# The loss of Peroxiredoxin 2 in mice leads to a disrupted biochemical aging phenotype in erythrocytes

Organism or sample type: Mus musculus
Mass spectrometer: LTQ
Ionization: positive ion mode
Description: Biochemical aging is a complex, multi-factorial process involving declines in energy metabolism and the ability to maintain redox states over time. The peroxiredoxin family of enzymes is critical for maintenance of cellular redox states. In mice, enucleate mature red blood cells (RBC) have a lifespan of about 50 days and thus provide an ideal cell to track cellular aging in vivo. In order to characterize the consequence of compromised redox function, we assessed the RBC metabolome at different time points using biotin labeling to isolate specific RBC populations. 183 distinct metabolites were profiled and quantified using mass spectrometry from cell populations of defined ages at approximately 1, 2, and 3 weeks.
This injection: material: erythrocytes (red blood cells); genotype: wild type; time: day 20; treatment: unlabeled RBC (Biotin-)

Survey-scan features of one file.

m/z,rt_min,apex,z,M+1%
780.5,5.41,3.7e4,-,-
347.2,5.41,3.4e4,-,-
495.4,5.41,3.1e4,-,-
670.4,5.41,1.6e4,-,-
219.2,5.41,1.4e4,-,-
299.2,5.41,5.8e4,-,-
489.3,5.41,5.7e4,1,42
351.6,5.41,4.1e4,-,-
795.5,5.41,4.0e4,-,-
465.0,5.41,3.8e4,-,-
364.1,5.41,2.2e4,-,-
671.3,5.41,1.5e4,-,-
662.3,5.41,1.5e4,-,-
534.3,5.42,5.7e4,-,-
796.5,5.42,5.7e4,-,-
422.2,5.42,4.8e4,-,-
744.2,5.42,4.1e4,-,-
451.3,5.42,3.7e4,-,-
806.2,5.42,3.2e4,-,-
514.3,5.42,2.8e4,-,-
483.3,5.42,2.1e4,-,-
861.8,5.42,2.1e4,-,-
568.3,5.42,5.2e4,-,-
488.3,5.42,4.0e4,-,-
285.2,5.42,4.0e4,-,-
539.5,5.42,3.8e4,-,-
733.6,5.42,2.8e4,-,-
538.4,5.42,1.9e4,-,-
263.2,5.43,8.4e4,-,-
444.2,5.43,7.5e4,-,-
794.5,5.43,6.7e4,-,-
787.5,5.43,3.2e4,-,-
732.4,5.43,1.9e4,-,-
874.7,5.43,1.6e4,-,-
566.3,5.44,7.9e4,-,-
460.3,5.44,7.3e4,-,-
720.4,5.44,5.1e4,-,-
512.4,5.44,4.4e4,-,-
457.3,5.44,3.9e4,-,-
561.2,5.44,3.4e4,-,-
801.8,5.44,2.4e4,-,-
758.4,5.44,2.4e4,-,-
904.4,5.44,2.1e4,-,-
601.4,5.44,2.1e4,-,-
605.5,5.44,1.8e4,-,-
222.2,5.44,1.4e4,-,-
456.2,5.44,7.8e4,-,-
455.5,5.44,5.9e4,-,-
363.1,5.44,5.8e4,-,-
774.5,5.44,5.4e4,-,-
461.4,5.44,5.2e4,-,-
570.4,5.44,3.7e4,-,-
494.5,5.44,3.4e4,-,-
869.8,5.44,2.6e4,-,-
560.1,5.44,2.4e4,-,-
556.2,5.44,2.0e4,-,-
612.3,5.44,2.0e4,-,-
824.8,5.44,1.9e4,-,-
684.8,5.44,1.8e4,-,-
158.3,5.44,1.7e4,-,-
689.5,5.44,1.6e4,-,-
854.3,5.45,6.3e4,1,60
772.6,5.45,5.8e4,-,-
770.6,5.45,4.6e4,-,-
696.2,5.45,3.4e4,-,-
768.5,5.45,3.3e4,-,-
827.7,5.45,2.0e4,-,-
637.3,5.46,8.1e4,-,-
486.2,5.46,7.7e4,-,-
468.1,5.46,6.4e4,-,-
727.5,5.46,6.3e4,-,-
816.6,5.46,6.2e4,-,-
771.7,5.46,5.0e4,-,-
725.6,5.46,4.3e4,-,-
554.3,5.46,3.8e4,-,-
768.2,5.46,3.5e4,-,-
378.9,5.46,3.3e4,-,-
673.5,5.46,2.7e4,-,-
541.8,5.46,2.6e4,-,-
807.3,5.46,2.5e4,-,-
762.5,5.46,2.5e4,-,-
497.5,5.46,2.4e4,-,-
840.7,5.46,2.2e4,-,-
685.5,5.46,1.5e4,-,-
683.5,5.46,7.1e4,-,-
771.5,5.46,4.3e4,-,-
540.2,5.46,3.0e4,-,-
573.7,5.46,1.8e4,-,-
584.1,5.46,1.8e4,-,-
558.3,5.46,1.2e4,-,-
453.4,5.47,7.0e4,-,-
424.2,5.47,6.7e4,-,-
550.3,5.47,6.1e4,-,-
443.6,5.47,5.4e4,-,-
319.2,5.47,4.4e4,-,-
326.3,5.47,4.3e4,-,-
406.1,5.47,3.6e4,-,-
870.2,5.47,3.5e4,-,-
871.0,5.47,3.2e4,-,-
741.6,5.47,3.1e4,-,-
